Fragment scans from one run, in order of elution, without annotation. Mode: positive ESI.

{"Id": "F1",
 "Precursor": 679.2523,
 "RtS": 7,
 "moz": [337.1051, 338.1095, 365.1359, 366.1396],
 "I": [52, 11, 100, 23]}

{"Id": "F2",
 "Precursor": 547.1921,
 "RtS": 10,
 "moz": [233.0789, 337.1049, 338.1086],
 "I": [15, 100, 21]}

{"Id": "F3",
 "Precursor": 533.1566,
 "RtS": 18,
 "moz": [191.0397, 200.0451, 263.0612, 272.0665, 279.0387, 281.0714, 321.0498, 344.0872, 353.0923, 362.0985],
 "I": [31, 24, 26, 39, 15, 21, 12, 9, 38, 100]}

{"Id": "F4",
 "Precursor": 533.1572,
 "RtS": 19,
 "moz": [191.0407, 200.0449, 263.0592, 272.0660, 279.0389, 281.0709, 321.0511, 337.1046, 353.0943, 362.0984],
 "I": [25, 28, 26, 53, 24, 25, 23, 14, 45, 100]}

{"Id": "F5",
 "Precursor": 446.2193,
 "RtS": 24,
 "moz": [86.0972, 105.0340, 132.1024, 133.1039, 149.0601, 233.0793, 234.0838, 285.0704, 337.1059, 338.1105],
 "I": [65, 7, 100, 9, 18, 25, 4, 3, 13, 6]}

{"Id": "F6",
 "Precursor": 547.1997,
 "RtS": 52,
 "moz": [233.0820, 337.1086, 338.1112],
 "I": [15, 100, 22]}

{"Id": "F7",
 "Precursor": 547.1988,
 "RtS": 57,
 "moz": [233.0808, 337.1088, 338.1128, 407.0631],
 "I": [14, 100, 24, 4]}

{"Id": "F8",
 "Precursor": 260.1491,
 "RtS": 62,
 "moz": [118.0493, 125.0986, 127.0532, 144.0638, 162.0847, 171.0885, 180.0943, 199.0666, 217.0767, 235.0882],
 "I": [27, 13, 23, 16, 10, 100, 51, 22, 61, 12]}

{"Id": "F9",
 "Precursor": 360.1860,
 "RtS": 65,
 "moz": [105.0355, 106.0390, 163.0778, 164.0807, 199.0683, 217.0779, 235.0911, 245.0716, 263.0870],
 "I": [73, 6, 100, 7, 10, 20, 7, 10, 5]}

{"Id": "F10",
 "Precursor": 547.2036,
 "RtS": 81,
 "moz": [233.0816, 337.1109, 338.1153],
 "I": [14, 100, 18]}

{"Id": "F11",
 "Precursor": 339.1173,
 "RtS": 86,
 "moz": [105.0359, 149.0650, 163.0793, 183.1051, 197.0120, 215.0285, 337.1122, 339.1181],
 "I": [50, 6, 30, 8, 8, 8, 100, 5]}

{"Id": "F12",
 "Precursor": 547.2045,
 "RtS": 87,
 "moz": [233.0831, 337.1112, 338.1151],
 "I": [13, 100, 19]}

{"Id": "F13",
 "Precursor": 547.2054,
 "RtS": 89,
 "moz": [233.0831, 337.1114, 338.1133, 339.1163],
 "I": [14, 100, 21, 3]}

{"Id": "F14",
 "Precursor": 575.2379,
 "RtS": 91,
 "moz": [233.0833, 261.1155, 262.1182, 337.1124, 338.1140, 365.1443, 366.1493, 367.1448],
 "I": [10, 39, 7, 78, 18, 100, 29, 5]}

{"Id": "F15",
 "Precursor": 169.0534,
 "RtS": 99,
 "moz": [68.9993, 84.9633, 95.0521, 97.0297, 111.0104, 124.0214, 126.0337, 127.0351, 141.0582, 142.0596],
 "I": [14, 11, 8, 5, 100, 5, 36, 5, 18, 5]}

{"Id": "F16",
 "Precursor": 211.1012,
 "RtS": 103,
 "moz": [77.0417, 95.0520, 105.0366, 106.0387, 149.0634, 150.0647],
 "I": [4, 19, 100, 9, 43, 4]}

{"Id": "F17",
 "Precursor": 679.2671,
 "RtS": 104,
 "moz": [337.1122, 338.1156, 365.1442, 366.1479],
 "I": [46, 10, 100, 21]}

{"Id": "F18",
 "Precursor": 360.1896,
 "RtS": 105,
 "moz": [105.0362, 106.0395, 163.0791, 164.0834, 181.0537],
 "I": [92, 4, 100, 13, 10]}

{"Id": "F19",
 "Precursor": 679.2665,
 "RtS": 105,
 "moz": [337.1131, 338.1172, 365.1440, 366.1476],
 "I": [53, 11, 100, 22]}

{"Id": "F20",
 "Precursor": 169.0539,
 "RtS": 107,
 "moz": [69.0000, 81.0349, 84.9629, 96.0235, 111.0103, 112.0124, 124.0176, 126.0344, 127.0398, 141.0582],
 "I": [16, 4, 6, 4, 100, 4, 6, 35, 3, 31]}

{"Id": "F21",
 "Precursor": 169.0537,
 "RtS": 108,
 "moz": [68.9990, 84.9628, 97.0311, 111.0107, 112.0132, 124.0182, 126.0345, 141.0578, 154.0327],
 "I": [14, 4, 3, 100, 6, 4, 27, 33, 3]}

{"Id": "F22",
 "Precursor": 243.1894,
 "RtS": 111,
 "moz": [81.0718, 84.0837, 102.0943, 103.0966, 105.0359, 123.1203, 128.1099, 181.0534, 215.0267],
 "I": [9, 6, 100, 6, 8, 34, 10, 5, 8]}

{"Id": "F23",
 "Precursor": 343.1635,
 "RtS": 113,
 "moz": [105.0364, 106.0404, 163.0799, 164.0822, 181.0533],
 "I": [100, 7, 90, 11, 3]}

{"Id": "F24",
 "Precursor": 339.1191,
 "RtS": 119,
 "moz": [105.0364, 163.0794, 215.0306, 235.0580, 337.1146, 339.1197],
 "I": [46, 40, 5, 5, 100, 5]}

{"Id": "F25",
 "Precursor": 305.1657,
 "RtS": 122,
 "moz": [105.0364, 122.0403, 137.0644, 138.0688, 150.9921, 181.0651, 197.0198, 215.0296, 241.0963, 305.1660],
 "I": [5, 4, 40, 4, 3, 3, 3, 3, 3, 100]}

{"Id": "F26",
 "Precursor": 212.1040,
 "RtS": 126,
 "moz": [77.0419, 95.0524, 105.0372, 106.0392, 149.0639, 150.0690],
 "I": [4, 14, 100, 11, 47, 6]}

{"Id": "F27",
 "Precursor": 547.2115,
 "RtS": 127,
 "moz": [233.0849, 337.1144, 338.1180],
 "I": [16, 100, 22]}

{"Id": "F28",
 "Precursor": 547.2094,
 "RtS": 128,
 "moz": [233.0849, 337.1147, 338.1183, 339.1183],
 "I": [14, 100, 21, 4]}

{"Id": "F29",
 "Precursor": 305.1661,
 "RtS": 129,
 "moz": [105.0358, 122.0416, 137.0638, 138.0664, 151.0433, 153.0775, 197.0168, 221.0707, 267.0606, 305.1659],
 "I": [3, 3, 24, 4, 1, 3, 2, 1, 1, 100]}

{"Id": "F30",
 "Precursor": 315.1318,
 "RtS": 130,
 "moz": [105.0369, 149.0643, 150.0679],
 "I": [37, 100, 10]}

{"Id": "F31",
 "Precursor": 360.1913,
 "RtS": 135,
 "moz": [105.0081, 105.0370, 106.0407, 149.0624, 153.0576, 163.0797, 164.0830, 181.0545],
 "I": [3, 73, 8, 4, 3, 100, 11, 7]}

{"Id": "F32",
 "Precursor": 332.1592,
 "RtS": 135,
 "moz": [105.0372, 149.0643, 150.0673],
 "I": [25, 100, 11]}

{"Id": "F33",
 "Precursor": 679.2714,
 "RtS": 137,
 "moz": [337.1149, 338.1173, 365.1479, 366.1495, 367.1527],
 "I": [54, 10, 100, 23, 4]}

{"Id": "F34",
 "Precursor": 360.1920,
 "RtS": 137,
 "moz": [105.0369, 106.0403, 140.0504, 149.0624, 153.0593, 163.0803, 164.0843, 181.0549, 182.0584, 219.0636],
 "I": [67, 6, 4, 6, 4, 100, 9, 42, 4, 3]}

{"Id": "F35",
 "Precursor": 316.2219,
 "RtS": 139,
 "moz": [102.0946, 105.0368, 115.0429, 123.1207, 149.0644, 150.0680, 316.2224],
 "I": [27, 39, 3, 10, 100, 11, 5]}

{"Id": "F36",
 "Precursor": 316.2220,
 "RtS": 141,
 "moz": [81.0730, 102.0947, 105.0370, 106.0408, 115.0426, 123.1210, 128.1106, 149.0646, 150.0679, 316.2214],
 "I": [4, 35, 38, 4, 4, 13, 4, 100, 11, 5]}

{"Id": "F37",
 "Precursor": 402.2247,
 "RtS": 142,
 "moz": [105.0382, 123.1214, 145.0551, 149.0624, 163.0806, 202.1126, 203.1151, 215.0292, 228.1286, 402.2269],
 "I": [8, 14, 36, 11, 8, 100, 8, 7, 11, 18]}

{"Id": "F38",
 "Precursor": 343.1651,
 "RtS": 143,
 "moz": [105.0369, 106.0413, 163.0806, 164.0836, 181.0578],
 "I": [100, 6, 86, 11, 4]}

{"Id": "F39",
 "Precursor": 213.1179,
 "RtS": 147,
 "moz": [77.0421, 91.0600, 95.0539, 105.0378, 106.0419, 107.0533, 123.0502, 149.0645, 150.0673, 167.0767],
 "I": [7, 6, 14, 100, 11, 5, 4, 35, 7, 10]}

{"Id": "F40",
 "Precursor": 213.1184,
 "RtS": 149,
 "moz": [77.0427, 95.0518, 105.0374, 106.0408, 107.0534, 123.0488, 135.0894, 149.0650, 150.0681, 167.0765],
 "I": [11, 16, 100, 10, 5, 5, 4, 40, 11, 17]}

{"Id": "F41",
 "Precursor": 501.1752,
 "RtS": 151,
 "moz": [153.0593, 154.0683, 185.0886, 186.0921, 259.0772, 268.0799, 313.0724, 317.0952, 471.1226, 501.1748],
 "I": [3, 2, 13, 3, 2, 2, 2, 2, 1, 100]}

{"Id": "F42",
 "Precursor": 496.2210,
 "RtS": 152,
 "moz": [153.0610, 167.0758, 185.0877, 186.0904, 194.0627, 197.0880, 209.0889, 227.1000, 251.1350, 281.1102],
 "I": [21, 6, 100, 14, 8, 9, 9, 11, 8, 6]}

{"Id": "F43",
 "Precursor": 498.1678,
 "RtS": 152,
 "moz": [153.0599, 154.0678, 167.0758, 170.0639, 185.0876, 186.0913, 194.0632, 197.0874, 209.0887, 227.1012],
 "I": [22, 8, 7, 8, 100, 10, 7, 8, 9, 8]}

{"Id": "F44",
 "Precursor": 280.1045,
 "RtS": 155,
 "moz": [92.0532, 108.0486, 122.0753, 124.0914, 125.0935, 156.0173, 186.0401, 204.0513, 205.0541, 213.1206],
 "I": [37, 59, 8, 100, 9, 47, 12, 65, 7, 19]}

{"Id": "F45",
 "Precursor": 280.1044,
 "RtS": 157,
 "moz": [92.0532, 108.0486, 110.0640, 122.0756, 124.0917, 125.0944, 156.0175, 186.0406, 204.0516, 213.1217],
 "I": [38, 62, 6, 8, 100, 8, 46, 14, 61, 19]}

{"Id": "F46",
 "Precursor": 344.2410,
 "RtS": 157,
 "moz": [89.0638, 105.0376, 106.0412, 133.0910, 163.0816, 164.0840, 177.1208, 327.2140],
 "I": [43, 100, 6, 43, 85, 11, 9, 6]}

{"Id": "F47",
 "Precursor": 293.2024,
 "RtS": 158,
 "moz": [81.0749, 84.0852, 102.0955, 123.1213, 145.0553, 193.1464, 202.1153, 203.1206, 215.0314, 228.1299],
 "I": [15, 10, 71, 36, 54, 9, 100, 10, 8, 9]}

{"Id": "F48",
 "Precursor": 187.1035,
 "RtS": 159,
 "moz": [67.0586, 79.0578, 81.0735, 95.0549, 95.0897, 96.0946, 105.0487, 105.0744, 123.0852, 124.0897],
 "I": [9, 31, 37, 7, 100, 8, 11, 34, 75, 8]}

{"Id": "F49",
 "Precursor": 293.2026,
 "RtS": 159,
 "moz": [81.0740, 84.0842, 99.0473, 102.0953, 123.1213, 128.1123, 145.0547, 193.1471, 202.1154, 203.1178],
 "I": [11, 10, 6, 59, 44, 7, 52, 8, 100, 7]}

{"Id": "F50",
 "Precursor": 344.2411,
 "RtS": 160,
 "moz": [105.0378, 106.0410, 163.0815, 164.0836, 261.0750],
 "I": [100, 9, 100, 11, 3]}

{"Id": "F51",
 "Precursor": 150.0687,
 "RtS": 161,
 "moz": [77.0423, 95.0524, 96.0561, 105.0384, 106.0424],
 "I": [19, 33, 4, 100, 5]}

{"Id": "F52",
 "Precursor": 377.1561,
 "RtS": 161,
 "moz": [105.0373, 149.0655, 209.0896, 215.0291, 261.1427, 319.1486, 320.1539, 377.1560],
 "I": [6, 26, 3, 3, 3, 62, 8, 100]}

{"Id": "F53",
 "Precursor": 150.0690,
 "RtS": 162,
 "moz": [77.0427, 95.0532, 105.0389, 106.0388, 150.0705],
 "I": [28, 33, 100, 7, 4]}

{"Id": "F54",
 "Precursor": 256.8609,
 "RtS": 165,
 "moz": [81.0734, 84.0846, 99.0481, 101.0295, 102.0957, 105.0371, 123.1207, 128.1123, 145.0547, 202.1144],
 "I": [17, 25, 9, 9, 100, 13, 44, 12, 46, 42]}

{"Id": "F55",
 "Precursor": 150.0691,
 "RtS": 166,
 "moz": [77.0425, 95.0522, 105.0386, 106.0430],
 "I": [24, 34, 100, 13]}

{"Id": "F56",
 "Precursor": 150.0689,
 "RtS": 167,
 "moz": [77.0420, 95.0532, 105.0392, 106.0441],
 "I": [20, 28, 100, 15]}

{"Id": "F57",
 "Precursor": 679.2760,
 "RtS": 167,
 "moz": [337.1178, 338.1208, 365.1498, 366.1536],
 "I": [46, 9, 100, 22]}

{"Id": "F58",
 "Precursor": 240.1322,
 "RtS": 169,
 "moz": [95.0529, 105.0375, 111.0365, 126.0600, 127.0650, 163.0812, 240.1315],
 "I": [3, 14, 12, 100, 3, 3, 28]}

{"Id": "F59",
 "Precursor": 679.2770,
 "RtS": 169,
 "moz": [337.1177, 338.1215, 365.1498, 366.1540, 367.1526],
 "I": [49, 10, 100, 23, 3]}

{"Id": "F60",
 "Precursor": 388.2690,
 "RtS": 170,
 "moz": [89.0635, 105.0371, 107.0777, 133.0912, 134.0957, 149.0659, 177.1187, 195.1286, 215.0317, 371.2434],
 "I": [100, 6, 4, 86, 5, 4, 29, 5, 4, 10]}

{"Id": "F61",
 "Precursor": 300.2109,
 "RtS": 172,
 "moz": [84.0842, 99.0484, 115.0437, 123.1213, 143.0996, 145.0551, 159.0709, 202.1152, 216.1320, 245.1588],
 "I": [23, 23, 26, 42, 67, 52, 43, 100, 70, 33]}

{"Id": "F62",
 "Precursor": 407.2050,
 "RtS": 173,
 "moz": [105.0395, 149.0647, 220.1049, 233.0853, 349.1963, 407.2026],
 "I": [9, 18, 4, 5, 18, 100]}

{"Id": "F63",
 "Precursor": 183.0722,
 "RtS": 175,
 "moz": [77.0419, 95.0534, 97.9726, 105.0490, 109.0320, 113.9674, 123.0481, 125.0281, 131.9781, 140.0524],
 "I": [26, 100, 8, 36, 10, 8, 13, 63, 9, 51]}

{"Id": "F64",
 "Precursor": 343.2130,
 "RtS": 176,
 "moz": [105.0379, 106.0416, 123.1214, 145.0555, 163.0823, 164.0866, 181.0553, 202.1161],
 "I": [100, 6, 7, 11, 81, 9, 4, 24]}

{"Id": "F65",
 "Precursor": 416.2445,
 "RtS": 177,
 "moz": [99.0485, 102.0959, 115.0436, 123.1217, 159.0717, 202.1160, 216.1319, 217.1361, 242.1475, 416.2451],
 "I": [7, 7, 7, 21, 31, 21, 100, 12, 6, 16]}

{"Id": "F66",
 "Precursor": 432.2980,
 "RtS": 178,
 "moz": [87.0470, 89.0639, 90.0674, 133.0911, 134.0947, 177.1193, 221.1461, 231.0608, 249.0750, 415.2705],
 "I": [4, 85, 5, 100, 5, 28, 4, 6, 8, 13]}

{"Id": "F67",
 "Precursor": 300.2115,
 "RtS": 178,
 "moz": [81.0741, 102.0958, 123.1223, 145.0551, 159.0717, 193.1467, 202.1160, 216.1325, 231.0632, 249.0745],
 "I": [18, 100, 58, 44, 33, 16, 100, 51, 21, 17]}

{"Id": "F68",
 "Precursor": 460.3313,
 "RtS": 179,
 "moz": [105.0385, 133.0911, 213.0515, 229.0848, 231.0632, 247.0980, 249.0746, 287.0932, 305.1033, 306.1031],
 "I": [7, 10, 10, 9, 40, 26, 53, 35, 100, 9]}

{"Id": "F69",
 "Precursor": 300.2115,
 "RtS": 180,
 "moz": [81.0744, 84.0842, 102.0958, 123.1211, 145.0552, 159.0720, 202.1158, 216.1330, 231.0638, 249.0750],
 "I": [19, 15, 85, 41, 43, 19, 100, 23, 41, 28]}

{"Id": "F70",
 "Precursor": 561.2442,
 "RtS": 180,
 "moz": [213.0525, 231.0634, 232.0684, 249.0749, 250.0793, 337.1184, 387.1489, 388.1530, 389.1579, 405.1593],
 "I": [12, 42, 4, 88, 8, 17, 100, 17, 5, 5]}

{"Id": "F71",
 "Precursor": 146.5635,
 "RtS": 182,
 "moz": [77.0425, 91.0578, 95.0529, 105.0393, 105.0739],
 "I": [19, 4, 51, 100, 5]}

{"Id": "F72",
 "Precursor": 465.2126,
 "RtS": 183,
 "moz": [233.0537, 233.0870, 235.0965, 249.1176, 251.1371, 267.1655, 407.2048, 408.2054, 435.2395, 465.2130],
 "I": [3, 3, 5, 3, 5, 8, 29, 6, 10, 100]}

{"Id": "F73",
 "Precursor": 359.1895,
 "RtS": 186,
 "moz": [105.0375, 106.0424, 163.0824, 164.0873, 181.0604, 189.0992, 199.0744, 217.0831, 233.0806, 235.0945],
 "I": [76, 10, 100, 6, 8, 8, 7, 33, 22, 37]}

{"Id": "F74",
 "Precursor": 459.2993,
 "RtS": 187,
 "moz": [87.0492, 89.0637, 90.0669, 133.0925, 134.0944, 149.0665, 151.0465, 177.1209, 233.0857, 261.1194],
 "I": [10, 100, 8, 72, 9, 19, 6, 23, 13, 7]}

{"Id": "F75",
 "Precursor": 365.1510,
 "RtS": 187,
 "moz": [105.0385, 181.0553, 197.0577, 215.0344, 285.0763, 365.1526],
 "I": [9, 9, 5, 6, 7, 100]}

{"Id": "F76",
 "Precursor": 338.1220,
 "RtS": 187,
 "moz": [105.0371, 163.0802, 167.0790, 181.0548, 215.0252, 232.0827, 233.0849, 285.0737, 338.1226],
 "I": [25, 21, 28, 38, 21, 52, 21, 21, 100]}

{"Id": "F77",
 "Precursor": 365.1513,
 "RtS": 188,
 "moz": [102.0955, 105.0371, 145.0577, 181.0551, 194.0901, 202.1135, 204.0562, 215.0677, 243.1094, 365.1545],
 "I": [8, 11, 7, 12, 8, 9, 7, 7, 14, 100]}

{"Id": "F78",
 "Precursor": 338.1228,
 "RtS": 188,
 "moz": [105.0380, 181.0558, 338.1240],
 "I": [54, 50, 100]}

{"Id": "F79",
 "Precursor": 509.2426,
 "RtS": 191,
 "moz": [149.0659, 181.0577, 265.1170, 265.1541, 267.1677, 281.1472, 451.2344, 452.2356, 479.2691, 509.2430],
 "I": [7, 18, 10, 4, 49, 8, 24, 5, 6, 100]}

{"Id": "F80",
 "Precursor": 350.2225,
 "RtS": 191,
 "moz": [84.0847, 99.0482, 102.0960, 123.1218, 143.1011, 145.0562, 153.0606, 159.0719, 202.1162, 216.1321],
 "I": [12, 17, 12, 35, 71, 40, 15, 23, 100, 57]}

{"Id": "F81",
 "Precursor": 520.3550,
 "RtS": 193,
 "moz": [87.0483, 89.0637, 131.0754, 133.0916, 134.0950, 177.1204, 221.1492, 337.1195, 503.3289, 504.3363],
 "I": [6, 79, 8, 100, 10, 36, 9, 14, 15, 5]}

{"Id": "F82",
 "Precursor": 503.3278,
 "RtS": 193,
 "moz": [89.0634, 133.0911, 177.1211, 181.0546, 261.1200, 265.1164, 265.1546, 267.1673, 291.1324, 500.2174],
 "I": [100, 91, 39, 14, 18, 11, 20, 18, 16, 26]}

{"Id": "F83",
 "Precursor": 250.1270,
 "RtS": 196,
 "moz": [128.0682, 129.0755, 141.0768, 144.0633, 157.0726, 159.0875, 170.0809, 187.0840, 203.0803, 204.0872],
 "I": [40, 83, 51, 59, 46, 100, 52, 43, 43, 63]}

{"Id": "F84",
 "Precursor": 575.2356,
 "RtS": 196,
 "moz": [249.1232, 250.1280, 261.1213, 337.1201, 338.1232, 365.1521, 366.1566, 443.1875, 495.1758, 575.2355],
 "I": [17, 5, 8, 18, 4, 21, 4, 3, 7, 100]}

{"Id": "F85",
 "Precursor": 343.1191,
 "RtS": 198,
 "moz": [105.0387, 106.0418, 140.0532, 153.0631, 155.0779, 163.0828, 164.0864, 171.0722, 181.0583, 182.0613],
 "I": [62, 4, 13, 5, 5, 74, 8, 5, 100, 7]}

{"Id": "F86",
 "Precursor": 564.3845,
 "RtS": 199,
 "moz": [89.0642, 133.0921, 134.0972, 177.1202, 178.1237, 221.1478, 249.1232, 337.1203, 547.3571, 548.3620],
 "I": [63, 100, 7, 44, 7, 8, 10, 24, 22, 8]}

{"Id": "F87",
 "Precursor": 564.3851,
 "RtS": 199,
 "moz": [89.0645, 133.0926, 177.1210, 249.1230, 267.1697, 307.1686, 319.1216, 337.1204, 365.1521, 547.3580],
 "I": [96, 100, 45, 33, 11, 16, 22, 59, 25, 23]}

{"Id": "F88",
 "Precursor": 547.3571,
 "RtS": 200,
 "moz": [133.0909, 233.0898, 263.0926, 267.1697, 285.1394, 301.1129, 307.1654, 319.1213, 337.1214, 338.1245],
 "I": [7, 19, 8, 15, 9, 11, 11, 23, 100, 20]}

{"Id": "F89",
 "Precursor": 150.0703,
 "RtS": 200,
 "moz": [77.0427, 91.0595, 95.0536, 105.0401, 106.0449],
 "I": [25, 4, 33, 100, 12]}

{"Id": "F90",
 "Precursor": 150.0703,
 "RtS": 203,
 "moz": [77.0433, 91.0602, 95.0538, 105.0399, 106.0508],
 "I": [27, 5, 33, 100, 8]}

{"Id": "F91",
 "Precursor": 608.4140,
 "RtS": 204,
 "moz": [89.0644, 133.0926, 177.1212, 267.1693, 268.1729, 365.1529, 591.3872],
 "I": [18, 30, 9, 100, 13, 12, 6]}

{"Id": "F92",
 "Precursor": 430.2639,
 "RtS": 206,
 "moz": [84.0841, 99.0482, 102.0969, 115.0451, 123.1230, 159.0729, 216.1333, 217.1371, 242.1498, 430.2640],
 "I": [3, 5, 6, 14, 18, 34, 100, 9, 7, 11]}

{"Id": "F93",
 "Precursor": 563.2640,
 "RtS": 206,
 "moz": [227.0679, 245.0816, 247.1056, 263.0931, 301.1101, 302.1134, 319.1218, 320.1243, 337.1202, 563.2639],
 "I": [3, 13, 14, 22, 33, 4, 100, 13, 9, 5]}

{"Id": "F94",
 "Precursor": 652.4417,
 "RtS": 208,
 "moz": [89.0643, 133.0922, 177.1205, 221.1488, 337.1204, 338.1233, 635.4142, 652.4449],
 "I": [13, 26, 10, 3, 100, 17, 6, 4]}

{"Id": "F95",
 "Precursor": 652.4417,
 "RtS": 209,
 "moz": [89.0645, 133.0922, 177.1206, 307.1653, 337.1205, 338.1241, 339.1274],
 "I": [5, 8, 3, 4, 100, 18, 4]}

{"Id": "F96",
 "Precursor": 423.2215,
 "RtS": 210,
 "moz": [105.0390, 149.0651, 163.0829, 167.0790, 168.0805, 180.9970, 193.0971, 205.0941, 217.0952, 423.2204],
 "I": [8, 10, 7, 100, 12, 14, 10, 9, 8, 9]}

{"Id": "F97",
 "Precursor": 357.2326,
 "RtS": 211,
 "moz": [105.0385, 123.1238, 143.1023, 153.0622, 159.0728, 163.0835, 202.1178, 216.1321, 245.0816, 263.0928],
 "I": [56, 16, 18, 13, 21, 100, 43, 31, 19, 17]}

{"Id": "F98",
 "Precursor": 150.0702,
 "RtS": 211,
 "moz": [77.0427, 95.0539, 105.0410, 106.0455],
 "I": [21, 25, 100, 10]}

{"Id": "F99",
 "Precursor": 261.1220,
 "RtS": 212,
 "moz": [71.0545, 97.0697, 99.0493, 137.1031, 145.0720, 149.1042, 207.1482, 208.1500, 225.1600, 245.0804],
 "I": [7, 7, 10, 19, 12, 8, 100, 17, 10, 7]}

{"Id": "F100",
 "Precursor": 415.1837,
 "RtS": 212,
 "moz": [189.0510, 209.0574, 227.0708, 228.0743, 245.0816, 246.0849, 263.0930, 264.0963, 281.1037, 415.1854],
 "I": [4, 5, 27, 3, 90, 8, 100, 9, 7, 6]}

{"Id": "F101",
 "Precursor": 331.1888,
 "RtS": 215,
 "moz": [105.0386, 149.0673, 150.0701, 331.1890],
 "I": [23, 100, 10, 11]}

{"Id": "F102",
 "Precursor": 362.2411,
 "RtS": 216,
 "moz": [73.0324, 80.0594, 89.0649, 102.0721, 105.0383, 107.0538, 133.0923, 137.0682, 163.0835, 177.1230],
 "I": [15, 9, 29, 13, 83, 27, 27, 9, 100, 10]}

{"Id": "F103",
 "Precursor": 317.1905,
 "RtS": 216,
 "moz": [105.0390, 107.0546, 108.0582, 133.0715, 145.0722, 147.0875, 149.0673, 150.0707, 161.1041, 187.1209],
 "I": [21, 100, 8, 27, 7, 11, 57, 4, 4, 9]}

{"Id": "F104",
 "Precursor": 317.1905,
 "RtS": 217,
 "moz": [105.0388, 107.0544, 108.0577, 133.0713, 145.0718, 147.0881, 149.0672, 150.0706, 161.1035, 187.1210],
 "I": [26, 100, 8, 24, 7, 11, 70, 8, 4, 6]}

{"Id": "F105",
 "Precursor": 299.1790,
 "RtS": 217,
 "moz": [107.0544, 108.0572, 133.0715, 147.0872, 209.1263, 211.0841, 219.0898, 223.0878, 237.1031, 261.1407],
 "I": [100, 9, 14, 10, 7, 17, 6, 6, 18, 5]}

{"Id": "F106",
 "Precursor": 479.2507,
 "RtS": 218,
 "moz": [107.0546, 108.0587, 133.0718, 145.0719, 147.0883, 149.0666, 161.1039, 173.0681, 187.1210, 281.1681],
 "I": [100, 8, 24, 5, 15, 6, 6, 6, 27, 12]}

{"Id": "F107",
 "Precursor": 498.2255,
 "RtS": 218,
 "moz": [107.0544, 108.0577, 133.0721, 145.0715, 147.0880, 161.1043, 177.0164, 187.1204, 268.1085, 281.1673],
 "I": [100, 13, 24, 8, 17, 7, 7, 32, 18, 17]}

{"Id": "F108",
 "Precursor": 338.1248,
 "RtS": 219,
 "moz": [105.0391, 111.0493, 141.0626, 155.0438, 163.1193, 169.0594, 170.0646, 197.0231, 335.2039, 338.1248],
 "I": [59, 29, 46, 32, 27, 57, 89, 26, 30, 100]}

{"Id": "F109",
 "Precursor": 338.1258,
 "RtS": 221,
 "moz": [105.0395, 163.0364, 179.0114, 197.0225, 215.0336, 230.0825, 231.0847, 267.0665, 285.0786, 286.0809],
 "I": [100, 22, 25, 48, 75, 79, 25, 35, 57, 22]}

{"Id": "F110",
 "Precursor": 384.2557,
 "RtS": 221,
 "moz": [105.0393, 149.0679, 160.9974, 179.0102, 197.0218, 215.0336, 267.0692, 282.0982, 285.0807, 371.1029],
 "I": [84, 55, 10, 18, 34, 60, 53, 100, 75, 11]}

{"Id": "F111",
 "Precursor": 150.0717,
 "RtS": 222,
 "moz": [77.0438, 95.0548, 105.0410, 106.0446],
 "I": [23, 30, 100, 8]}

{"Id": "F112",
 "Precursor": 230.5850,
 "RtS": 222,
 "moz": [95.0548, 105.0399, 106.0433, 149.0684, 150.0719, 161.0004, 179.0125, 197.0233, 215.0350, 216.0386],
 "I": [12, 100, 11, 51, 10, 10, 28, 49, 76, 7]}

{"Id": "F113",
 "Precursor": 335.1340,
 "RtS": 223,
 "moz": [105.0397, 149.0684, 163.0372, 179.0120, 197.0235, 207.0657, 215.0350, 230.0833, 267.0693, 285.0806],
 "I": [85, 19, 20, 20, 37, 16, 59, 100, 33, 53]}

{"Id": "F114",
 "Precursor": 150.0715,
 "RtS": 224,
 "moz": [77.0438, 95.0547, 105.0409, 106.0445],
 "I": [24, 32, 100, 8]}

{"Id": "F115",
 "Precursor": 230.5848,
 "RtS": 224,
 "moz": [77.0435, 95.0546, 105.0399, 106.0430, 149.0683, 161.0007, 179.0118, 197.0231, 215.0347, 216.0378],
 "I": [8, 11, 100, 11, 45, 11, 25, 53, 81, 7]}

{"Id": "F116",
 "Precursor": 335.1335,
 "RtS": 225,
 "moz": [105.0396, 149.0681, 163.0369, 179.0122, 181.0488, 197.0231, 215.0347, 230.0832, 267.0691, 285.0801],
 "I": [100, 22, 22, 20, 18, 40, 74, 93, 35, 54]}

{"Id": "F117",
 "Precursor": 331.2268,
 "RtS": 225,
 "moz": [105.0393, 149.0676, 150.0708, 179.0100, 197.0218, 215.0345, 230.0821, 267.0699, 285.0801, 331.2267],
 "I": [25, 49, 7, 3, 5, 8, 6, 3, 6, 100]}

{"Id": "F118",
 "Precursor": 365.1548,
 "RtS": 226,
 "moz": [105.0408, 195.0798, 197.0222, 199.0874, 215.0350, 285.0771, 349.2164, 353.1293, 363.1953, 365.1555],
 "I": [43, 20, 32, 16, 38, 25, 26, 17, 16, 100]}

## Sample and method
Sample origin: Homo sapiens
MS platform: maXis
Preparation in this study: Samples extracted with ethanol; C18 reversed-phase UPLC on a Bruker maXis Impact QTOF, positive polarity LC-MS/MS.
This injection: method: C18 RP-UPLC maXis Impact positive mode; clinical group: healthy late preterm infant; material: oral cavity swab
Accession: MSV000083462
